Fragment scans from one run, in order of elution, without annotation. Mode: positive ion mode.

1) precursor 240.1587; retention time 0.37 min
91.0553 26
93.0674 5
94.0654 7
103.0531 23
105.0569 5
106.0646 11
117.0565 6
118.0664 11
119.0500 6
120.0818 20
121.0640 59
122.0688 7
130.0646 48
131.0486 11
131.0710 7
133.0518 64
134.0572 7
135.0665 6
136.0743 6
146.0571 6
148.0754 100
149.0803 8

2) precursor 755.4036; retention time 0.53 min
129.1013 16
200.1012 19
215.1378 24
230.1122 100
297.1557 19
325.1504 17
327.2009 20
343.1967 61
344.1951 16
385.2163 30
396.1903 14
398.2383 28
399.2289 15
413.2147 36
438.2350 38
498.3023 48
499.3088 20
509.2729 30
515.2466 72
526.2973 100
527.3025 32
755.3976 68

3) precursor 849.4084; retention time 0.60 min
235.1256 4
314.1686 6
348.1655 16
349.1673 3
371.1499 3
502.2486 28
503.2470 3
560.2496 7
661.2916 7
718.3202 7
808.0031 52
809.0001 13
810.0134 4
847.5029 3
849.4078 100

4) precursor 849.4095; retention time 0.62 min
229.1537 8
348.1659 24
445.2205 5
455.2199 5
502.2491 21
503.2476 7
510.2919 4
560.2448 6
808.0019 82
809.0040 19
849.4122 100

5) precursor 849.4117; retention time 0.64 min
314.1687 5
348.1632 13
349.1660 5
502.2502 27
503.2513 7
560.2486 6
561.2621 5
807.9994 85
809.0011 15
809.9995 6
849.4089 100

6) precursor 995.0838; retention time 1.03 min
295.0984 5
415.1462 6
438.2296 8
481.0518 7
639.0540 6
646.7120 7
678.0329 8
698.2082 6
725.5258 6
750.0181 10
772.5019 7
776.9641 6
777.6211 7
798.9841 7
803.0363 13
812.6777 6
866.6948 7
922.0052 100
922.0813 21
922.9991 14
924.0092 8
977.2168 5

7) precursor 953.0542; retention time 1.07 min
122.0541 6
196.0961 8
382.1360 7
469.3369 9
479.0139 5
493.2682 6
585.4090 7
586.9393 5
619.2631 7
643.9576 7
694.1320 6
717.2820 6
776.7214 9
789.6100 10
921.9091 8
922.0056 100
923.0003 12
923.0295 15
924.0048 5

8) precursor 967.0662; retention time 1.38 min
188.0685 9
195.0952 9
279.0964 8
303.2279 6
579.9440 8
594.7270 7
697.9587 6
736.0525 6
745.2255 7
752.5191 7
784.8514 5
786.9293 8
804.1625 6
921.9374 7
922.0176 100
923.0076 34

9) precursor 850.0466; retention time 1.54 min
152.0313 2
189.0484 3
263.0510 3
438.9294 3
475.9790 3
524.0900 3
561.8381 2
604.8591 3
604.8980 3
637.0948 3
640.4521 3
668.5199 3
675.9974 3
709.0254 2
758.9525 2
787.7092 3
807.9955 100
809.0018 24
810.0077 4
810.0425 5
821.9089 3
850.0497 10

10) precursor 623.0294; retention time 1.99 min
304.7690 35
318.9511 39
337.0505 39
339.8427 43
341.2381 34
341.9340 39
345.0454 35
352.9511 32
380.8177 44
388.9381 34
393.9615 39
412.9210 36
448.1027 60
458.0023 51
477.9950 36
492.6825 43
495.1003 31
513.1937 34
540.0030 100
550.1948 32
581.1031 42
623.0240 98

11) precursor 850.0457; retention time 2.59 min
189.0499 4
356.2244 3
482.9933 3
529.1367 4
547.5231 4
553.2935 3
554.7637 4
577.8471 3
675.9753 3
756.9921 3
771.6182 4
808.0060 100
808.2197 3
809.0104 23
850.0508 14

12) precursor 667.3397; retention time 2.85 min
84.0431 5
84.0888 7
133.0630 6
144.0676 6
185.1285 5
229.1461 6
230.1139 100
231.1187 12
260.9991 5
296.0277 5
297.1549 27
298.1587 8
325.1598 15
330.2079 5
335.9384 5
343.1995 10
404.1462 5
410.0829 5
410.2374 5
424.2718 6
511.6992 6
664.3251 5

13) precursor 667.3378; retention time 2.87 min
110.0683 9
132.1030 7
133.0614 10
145.0525 7
169.0639 8
213.0889 10
215.1381 9
229.1371 7
230.1138 100
231.1193 7
259.1042 7
281.1199 8
297.1574 26
298.1538 9
325.1508 58
358.1605 8
393.2088 8
394.1490 7
411.2275 7
438.2256 9
551.6243 8
581.9762 7

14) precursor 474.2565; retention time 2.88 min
110.0708 15
120.0781 22
132.0981 23
189.1243 21
201.1202 17
215.1381 100
228.1321 20
229.1147 31
229.1554 33
231.0705 19
231.1646 17
233.1511 32
243.1405 48
244.0879 18
245.0731 20
245.1095 17
280.1314 18
286.1673 16
301.0756 16
326.1751 18
344.1803 23
416.2082 14

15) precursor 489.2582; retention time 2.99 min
84.0430 24
86.0993 27
102.0586 16
110.0703 19
132.0784 18
132.0997 18
141.1052 24
143.1166 17
159.0755 17
183.1114 47
195.0795 19
197.1305 27
201.1246 100
202.1200 17
209.0536 16
215.1380 30
217.0749 18
226.0797 16
229.1149 30
229.1503 29
231.0968 23
242.1478 26

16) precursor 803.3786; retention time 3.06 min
229.1586 22
298.1775 17
311.1300 17
329.1440 20
337.1887 22
389.1304 19
415.2537 48
416.2585 22
424.2150 38
442.2275 27
472.2818 35
555.2031 37
559.3102 47
573.2160 28
640.2906 26
650.2800 21
668.2867 100
669.2881 20
686.3018 79
687.3030 29
801.4498 19
803.3829 93

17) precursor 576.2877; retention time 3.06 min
110.0726 40
187.1421 26
226.1147 15
229.1186 26
229.1540 50
230.0794 16
230.1616 34
233.1491 18
243.1398 18
263.1407 24
296.1240 15
299.1338 16
299.1586 15
315.1771 17
320.1701 15
329.1582 15
330.1665 20
348.1619 31
461.2448 15
471.2485 17
574.3311 25
576.2895 100

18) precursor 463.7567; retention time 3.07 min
86.0977 31
120.0785 41
129.1000 32
136.0738 30
150.0607 25
166.0869 48
201.0851 29
201.1233 65
202.0805 35
203.0852 23
207.1149 24
215.1380 100
217.0851 28
228.1360 25
229.1203 25
231.0990 28
233.1523 23
235.1066 29
263.1422 63
265.1519 30
297.1560 37
330.1618 24

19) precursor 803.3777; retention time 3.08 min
201.1263 16
311.1338 23
337.1885 24
373.2055 13
396.2198 13
415.2525 100
416.2571 16
424.2136 35
442.2359 15
472.2758 31
537.1909 18
555.2039 30
559.3065 14
573.2169 22
650.2784 15
658.3015 21
668.2897 60
669.2936 39
670.3583 17
686.2985 50
687.3012 26
803.3763 90

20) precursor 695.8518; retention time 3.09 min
187.1066 31
215.1361 45
217.1219 21
233.1080 22
244.0897 69
357.1767 98
358.1833 30
370.1251 21
373.2088 32
374.2049 29
435.2220 22
471.2547 29
481.2116 21
497.2302 32
515.2582 20
564.2737 22
567.3413 22
570.7843 26
668.3471 27
693.3600 59
694.2959 34
695.8548 100

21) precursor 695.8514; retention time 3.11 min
215.1423 23
226.0820 24
243.1331 19
244.0900 100
339.1659 23
357.1752 54
358.1707 22
373.2075 64
374.2063 27
454.2429 24
481.2068 21
514.2601 34
544.2778 19
567.2747 35
574.3040 30
613.3310 35
667.3372 21
674.8490 22
684.3632 29
693.3616 34
694.3482 21
695.8548 71

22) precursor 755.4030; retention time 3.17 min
200.1018 31
214.1231 49
230.1135 100
285.1591 23
297.1591 22
327.2076 24
343.1974 64
344.1946 20
382.2079 21
385.2202 36
398.2407 42
413.2120 52
438.2299 48
481.2809 24
498.3008 70
508.2914 20
509.2743 16
515.2444 23
526.3000 95
527.2992 38
534.2126 21
755.4103 87

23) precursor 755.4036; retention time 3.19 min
200.1052 14
213.0873 13
214.1181 23
229.1514 13
230.1122 100
325.1501 16
342.1815 13
343.1980 45
344.1949 12
359.1229 12
385.2191 26
398.2387 21
413.2126 49
427.2302 17
481.2697 20
498.3002 36
508.2845 12
509.2762 18
526.2971 51
527.3000 25
711.9644 18
755.4012 67

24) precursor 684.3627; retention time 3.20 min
215.1405 16
229.1546 15
230.1122 15
230.1573 14
286.1782 8
330.1620 7
405.1790 10
407.1615 9
446.2639 7
456.2119 10
467.2651 11
470.2957 22
483.2138 10
522.1785 9
674.3649 12
675.3491 10
681.3387 15
681.4007 7
682.3108 38
682.3702 15
682.6473 12
684.3659 100

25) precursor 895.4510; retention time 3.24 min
129.1043 8
203.1000 5
229.1243 5
229.1548 5
259.1139 5
369.1803 7
374.2296 5
466.2200 6
469.2155 8
483.2114 7
501.2244 5
509.2320 6
510.2716 5
579.3116 5
665.3581 8
676.3278 8
693.3513 36
694.3608 16
732.3926 6
892.4193 6
893.4404 7
895.4516 100

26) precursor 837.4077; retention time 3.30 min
187.1441 18
215.1366 23
216.1077 12
229.1165 15
229.1548 14
301.1159 18
441.1743 13
452.2135 11
458.1980 11
498.2953 14
515.2439 20
580.2733 11
606.2467 13
609.3085 11
623.2897 12
629.3146 11
655.3041 13
794.3874 11
820.3764 41
821.3862 21
835.3918 17
837.4156 100

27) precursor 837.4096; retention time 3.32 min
215.1362 13
226.1190 16
229.1548 16
230.1136 17
244.0960 13
301.1132 23
357.1734 13
423.1658 13
424.1414 14
441.1749 16
458.2010 19
515.2531 23
606.2563 20
623.2811 22
624.2770 16
655.3079 17
672.3331 18
794.3973 48
820.3823 21
834.4342 18
835.4352 20
837.4046 100

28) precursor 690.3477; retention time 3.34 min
129.1037 8
150.0586 10
157.0967 9
157.1341 9
185.0917 11
185.1261 20
189.0890 13
190.0514 7
233.0967 12
251.1048 22
268.1304 11
269.1285 7
286.1378 8
338.1353 8
339.1704 8
399.1707 8
417.1809 11
435.1890 100
436.1923 16
506.2263 29
507.2314 7
690.3489 13

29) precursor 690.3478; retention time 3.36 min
173.0907 23
185.1278 43
189.0855 22
197.1290 33
201.1225 24
203.1197 24
215.1414 37
229.1144 22
242.1472 23
243.1355 27
244.0928 24
251.1055 44
268.1253 24
357.1779 25
387.2205 58
435.1904 100
436.1939 29
506.2312 39
535.2520 29
572.3014 22
687.3657 32
688.3523 58

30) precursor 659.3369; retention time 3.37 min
132.1000 33
215.1366 57
228.1354 30
229.1523 55
230.0779 64
279.1371 61
299.1761 39
317.1795 73
343.1598 62
414.1927 38
415.2151 47
435.2525 37
459.2430 100
471.2228 81
472.3494 30
519.2999 39
528.2670 30
528.2972 46
529.2284 36
656.3672 45
657.3505 73
657.3793 61

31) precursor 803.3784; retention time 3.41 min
311.1345 13
329.1472 13
337.1836 13
415.2541 58
416.2548 14
424.2169 23
442.2294 19
472.2766 40
555.2034 35
559.3094 36
560.3113 13
573.2166 25
640.2932 16
650.2726 25
651.2777 12
658.2973 22
668.2849 100
669.2888 33
686.2975 69
687.3015 29
785.3694 21
803.3777 94

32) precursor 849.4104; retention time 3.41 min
110.0718 2
213.0858 3
215.1365 2
229.1146 2
229.1537 5
230.1154 2
235.1163 2
320.1705 3
348.1645 12
445.2169 2
484.2350 3
502.2487 23
503.2548 4
560.2446 4
561.2510 3
639.3143 2
640.3144 2
661.2955 5
718.3104 3
807.9948 9
831.4042 3
849.4080 100

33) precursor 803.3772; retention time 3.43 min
185.0916 19
242.1122 20
298.1748 19
311.1339 34
355.1964 30
415.2540 92
416.2581 21
424.2183 49
442.2287 19
472.2738 36
555.2020 49
559.3080 29
573.2156 40
640.2909 24
650.2756 34
658.3029 25
668.2849 100
669.2871 31
686.2984 79
687.3052 20
801.4249 20
803.3745 80

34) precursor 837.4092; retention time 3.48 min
187.1437 11
215.1361 10
229.1520 10
244.0901 7
301.1126 11
323.1716 8
386.2029 9
441.1731 13
497.2328 7
498.2256 7
515.2462 25
516.2504 9
606.2480 8
623.2762 13
629.3268 11
655.3011 10
672.3237 7
794.4076 19
795.4025 8
820.3858 22
821.3949 10
837.4079 100

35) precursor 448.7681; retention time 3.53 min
86.0972 13
110.0737 8
120.0785 20
129.1034 14
132.1029 8
136.0749 12
143.1171 13
171.1117 13
173.0903 11
173.1276 14
197.1284 8
201.0860 8
201.1242 20
203.0666 12
215.1370 20
245.1848 8
263.1340 10
268.1389 8
327.7011 17
392.2273 51
392.7263 33
448.7679 100

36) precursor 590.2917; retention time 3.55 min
136.0761 35
182.0793 26
183.1487 28
201.1214 20
211.1432 32
214.1183 19
215.1383 16
229.1541 30
231.0971 10
239.1024 38
243.1329 13
327.1318 10
344.1487 12
344.1834 18
357.1807 28
392.2186 100
393.2221 14
421.2196 12
439.2280 21
457.2422 18
588.3301 15
590.2878 14

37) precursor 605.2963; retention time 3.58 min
101.0700 37
110.0722 40
120.0803 73
129.1028 77
159.0875 59
199.1075 54
201.0833 38
201.1221 96
203.1332 33
215.1385 100
227.1003 39
229.1173 85
229.1590 41
230.0743 40
242.1506 51
243.1339 64
245.0814 42
263.1375 97
343.1639 44
343.2311 35
344.1536 54
400.1165 66

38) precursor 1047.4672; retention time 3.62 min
215.1389 2
229.1185 2
260.1649 3
343.1620 2
413.2732 2
471.2208 2
488.2757 5
504.3188 2
562.3019 4
652.3345 2
681.3631 2
684.3735 2
730.3779 3
801.3715 2
843.4092 2
895.3937 2
912.4110 2
1043.4978 2
1043.6038 2
1044.5447 9
1045.5499 6
1047.4612 100

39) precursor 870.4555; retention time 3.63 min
215.1369 9
229.1529 11
243.1327 9
270.1052 10
287.1345 10
398.1666 22
399.1660 10
497.2338 17
511.2411 9
610.3179 8
622.2864 10
628.3271 100
629.3350 38
640.2922 21
641.2977 8
721.3544 17
722.3508 10
739.3650 26
740.3602 16
867.4731 6
868.4485 6
870.4541 87

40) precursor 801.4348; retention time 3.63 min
201.1257 12
203.1368 9
215.1358 11
229.1535 12
240.1346 12
350.1748 9
357.1761 13
431.2138 8
488.2693 9
500.3066 21
501.3018 9
557.2549 10
587.3377 16
670.3417 15
670.3746 15
783.4139 10
798.3986 9
798.4523 8
799.3960 15
799.4472 11
799.4930 10
801.4317 100

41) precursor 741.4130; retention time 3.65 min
201.1218 5
211.1441 5
215.1347 7
217.1150 7
226.1172 6
229.1550 7
287.1383 5
326.1712 9
370.1741 6
383.1902 5
398.1694 11
400.2189 7
483.2562 5
497.2356 10
511.2498 20
512.2579 5
513.2609 5
582.3218 10
610.3173 27
611.3082 9
628.3236 11
741.4126 100

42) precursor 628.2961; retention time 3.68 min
136.0753 100
201.1261 33
215.1400 82
229.1543 94
245.0742 38
249.1235 41
265.1222 60
281.1504 65
315.1631 63
385.2086 30
400.2575 32
410.2375 32
417.2168 37
428.2455 51
434.7319 36
472.2394 41
473.2408 38
500.2309 43
509.1877 36
563.2762 41
625.3342 40
628.2991 55

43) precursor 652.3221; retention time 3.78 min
166.0859 31
215.1396 42
243.1337 34
263.1387 43
303.1321 34
306.1396 32
323.1682 47
329.1819 38
330.1674 58
419.2268 28
428.2453 40
470.2242 55
487.2487 41
488.2443 38
629.3344 49
629.8326 28
635.3025 57
636.3051 29
646.3080 45
646.6505 33
649.3920 33
652.3262 100

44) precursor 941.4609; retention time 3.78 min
183.1498 8
201.1218 4
211.1454 8
293.1116 8
298.1755 13
374.2077 11
375.2140 5
411.2591 7
503.2464 25
504.2541 11
531.2097 14
546.3251 5
556.3113 7
560.2708 7
574.3201 13
685.3596 8
703.3643 16
704.3597 5
741.3447 100
742.3461 50
743.3503 9
941.4641 68

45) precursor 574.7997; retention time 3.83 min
86.0973 12
120.0812 18
159.0895 11
166.0874 36
201.1221 16
205.0988 10
215.1387 28
229.1544 20
243.1345 12
245.1291 11
279.1662 22
326.1697 11
363.6901 11
391.1900 12
397.2378 10
406.2355 21
420.2340 22
427.1577 10
502.7730 100
503.2752 54
503.7753 20
574.7971 34

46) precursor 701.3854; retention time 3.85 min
161.0920 9
215.1365 16
229.1520 8
243.1381 11
263.1369 13
271.1397 7
357.1750 7
359.1734 8
377.1849 10
400.2130 7
401.2050 7
426.2008 8
431.2582 10
471.2593 8
472.2538 16
473.2572 8
490.2584 20
698.3837 8
698.4377 9
699.3375 19
699.3893 11
701.3851 100

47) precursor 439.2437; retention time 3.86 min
120.0814 30
128.1073 5
129.1022 15
132.1027 6
136.0740 8
141.1028 5
147.1108 7
156.0997 9
183.1108 5
183.1488 9
201.1228 100
211.1430 9
215.1378 9
225.0977 5
229.1502 5
231.1098 6
243.1069 10
260.1983 10
262.1189 6
344.1711 5
373.1533 10
390.1784 8

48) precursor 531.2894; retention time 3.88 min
120.0810 24
129.1014 7
132.1008 9
159.0906 12
166.0878 9
170.0597 7
171.1100 10
187.1425 43
215.1385 100
216.1397 8
217.0820 16
226.1197 10
228.1335 10
229.1567 18
263.1380 9
284.1930 8
286.1394 8
300.1649 10
313.1517 14
314.1542 8
318.1800 11
362.2033 9

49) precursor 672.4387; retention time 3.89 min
120.0808 21
129.1038 5
136.0740 7
159.0876 5
166.0853 8
185.0914 5
211.1410 6
215.1373 15
217.0805 8
227.1000 8
229.1504 10
249.1211 5
251.1187 13
279.1176 8
300.1517 8
310.1861 7
314.1636 5
364.1475 6
415.2271 6
559.3547 11
655.4054 9
672.4395 100

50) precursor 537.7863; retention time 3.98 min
86.0965 6
141.1006 5
147.1112 5
156.1003 6
173.1288 5
185.1617 5
201.1231 100
202.1245 11
215.1396 8
229.1173 27
229.1514 7
243.1315 5
260.1974 5
263.1358 9
274.1033 11
330.1633 5
331.2312 8
486.2257 4
516.2316 5
528.7772 12
529.2780 7
529.7808 5

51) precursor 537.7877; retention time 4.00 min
86.0952 20
120.0821 36
129.1006 18
166.0870 23
169.1328 22
173.1300 23
199.1800 20
201.1221 100
202.1240 19
203.0821 19
215.1395 81
229.1168 40
229.1520 35
240.1292 21
243.1349 25
249.1276 26
260.1061 62
263.1378 80
274.1030 19
279.1715 22
373.1920 23
528.7893 25

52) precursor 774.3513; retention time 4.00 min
120.0790 14
159.0936 16
173.0904 25
201.1230 24
227.1029 23
229.1544 27
231.0642 21
273.0708 32
300.1696 15
316.1451 18
326.1748 25
344.1394 14
388.0963 100
389.0979 17
473.1877 54
501.1836 96
502.1880 29
562.3309 17
572.2219 57
573.2189 24
643.2568 18
772.3893 17

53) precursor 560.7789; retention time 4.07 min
120.0792 18
130.0633 14
132.1024 30
159.0921 22
173.1306 14
201.1211 20
215.1371 25
223.1068 75
229.1522 15
231.1678 22
251.1028 56
263.1364 22
287.1358 24
299.1698 26
300.1746 13
316.1483 26
380.1428 100
398.1663 72
399.1687 16
469.2346 14
493.2228 29
497.2334 20

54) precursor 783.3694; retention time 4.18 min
86.0959 9
101.0717 12
183.1495 27
200.1370 12
211.1431 58
227.1069 12
229.1532 17
241.0811 11
243.1364 14
302.1362 20
318.1785 14
369.1380 92
370.1460 16
397.2217 9
415.2326 100
416.2394 21
466.1897 36
467.2003 11
485.2805 11
551.2814 20
579.2747 23
580.2791 14

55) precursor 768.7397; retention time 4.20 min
215.1359 9
229.1545 21
313.1767 7
317.1130 7
326.1721 13
412.1880 7
419.1540 12
443.2558 10
445.2312 8
455.2831 7
556.3310 8
604.3088 9
639.3008 7
658.3194 8
721.3981 8
756.3511 8
762.7413 9
764.7747 7
765.4125 19
765.9078 8
766.3774 14
768.7363 100

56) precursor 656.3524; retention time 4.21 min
120.0812 60
173.0539 21
215.1378 27
229.1167 38
229.1530 31
230.0788 56
235.1042 21
263.1367 21
279.1313 27
293.1111 21
313.1570 23
342.2074 23
344.1424 44
349.1490 67
350.1557 22
377.1441 100
378.1442 26
413.2431 21
472.2865 22
491.2147 32
654.3132 39
656.3514 23

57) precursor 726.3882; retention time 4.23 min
187.1452 21
215.1391 17
229.1515 26
230.1557 7
263.1385 100
264.1420 15
300.1883 7
316.1497 35
318.1440 7
323.1716 6
429.2339 26
430.2350 10
509.8181 17
510.3166 12
570.2901 7
585.2988 15
597.3494 7
722.4094 7
723.3749 13
723.9307 12
724.4238 14
726.3948 23

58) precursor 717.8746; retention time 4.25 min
120.0780 6
166.0867 9
215.1390 6
229.1569 10
231.1039 6
246.0881 7
263.1386 100
264.1397 14
276.1365 8
302.1111 5
323.1796 6
359.1761 16
472.2535 6
474.2515 9
489.2711 6
571.3243 10
572.3447 10
585.3026 27
587.3079 6
603.3093 6
714.8751 7
715.3947 12

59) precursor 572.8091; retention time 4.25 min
86.0971 61
120.0792 58
129.1023 42
136.0777 47
166.0858 23
199.1775 25
217.1326 28
227.1723 23
229.1189 42
229.1549 34
231.1685 28
245.1265 65
247.1358 22
249.1544 30
258.1433 77
263.1425 30
273.1316 73
301.1300 57
328.1835 30
362.2098 100
363.2169 24
570.3223 23

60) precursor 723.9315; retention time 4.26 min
187.1434 20
215.1362 12
229.1533 63
230.1608 8
263.1382 33
316.1489 100
317.1535 17
318.1543 7
401.2335 12
425.7726 23
426.2705 13
429.2335 60
430.2343 16
509.8170 48
510.3215 18
510.8167 14
585.2991 14
598.3160 9
720.3998 7
721.3898 8
722.3873 9
723.9323 45

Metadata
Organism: Homo sapiens
Instrument: maXis
Method: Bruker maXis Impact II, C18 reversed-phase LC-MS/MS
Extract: ethyl acetate and methanol
Material: sputum
Clinical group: cystic fibrosis
Data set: Longitudinal CF Sputum Samples
